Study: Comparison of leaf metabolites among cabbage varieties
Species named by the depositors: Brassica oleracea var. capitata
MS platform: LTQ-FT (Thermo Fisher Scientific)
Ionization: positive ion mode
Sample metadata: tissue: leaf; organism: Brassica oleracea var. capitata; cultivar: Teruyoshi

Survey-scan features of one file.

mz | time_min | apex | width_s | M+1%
239.212 | 29.78 | 7.0e3 | 25 | -
1495.781 | 29.88 | 1.4e4 | 18 | -
843.452 | 29.94 | 6.5e3 | 26 | -
551.351 | 29.97 | 3.5e4 | 53 | 15
812.419 | 29.97 | 1.6e4 | 47 | -
381.035 | 30.01 | 3.5e4 | 38 | -
241.074 | 30.01 | 1.3e4 | 24 | -
198.185 | 30.05 | 1.0e4 | 35 | -
1104.704 | 30.08 | 1.1e4 | 74 | -
309.997 | 30.12 | 1.4e4 | 14 | -
1119.767 | 30.12 | 7.1e3 | 18 | -
629.260 | 30.17 | 2.2e4 | 10 | -
641.270 | 30.17 | 1.6e4 | 54 | -
540.927 | 30.17 | 9.4e3 | 85 | -
1101.766 | 30.17 | 6.1e3 | 10 | -
224.185 | 30.21 | 1.7e4 | 16 | -
235.186 | 30.21 | 6.3e3 | 89 | -
249.206 | 30.24 | 1.4e4 | 16 | -
143.118 | 30.24 | 9.0e3 | 58 | -
381.035 | 30.31 | 2.6e4 | 19 | -
378.017 | 30.31 | 8.7e3 | 23 | -
382.029 | 30.40 | 2.3e4 | 41 | -
199.029 | 30.40 | 1.3e4 | 60 | -
142.097 | 30.40 | 1.2e4 | 23 | -
609.315 | 30.40 | 6.4e3 | 20 | -
493.116 | 30.44 | 1.6e4 | 99 | -
266.228 | 30.44 | 8.9e3 | 112 | -
811.376 | 30.47 | 2.2e4 | 780 | -
811.904 | 30.47 | 1.5e4 | 25 | -
377.046 | 30.47 | 8.1e3 | 51 | -
640.285 | 30.47 | 7.5e3 | 21 | -
381.026 | 30.47 | 5.6e3 | 20 | -
223.517 | 30.51 | 1.1e4 | 37 | -
626.278 | 30.51 | 8.7e3 | 25 | -
811.878 | 30.51 | 7.1e3 | 12 | -
812.419 | 30.54 | 1.5e4 | 18 | -
541.614 | 30.54 | 1.4e4 | 30 | -
810.453 | 30.54 | 1.2e4 | 69 | -
811.438 | 30.54 | 5.7e3 | 20 | -
1124.601 | 30.58 | 1.1e4 | 140 | -
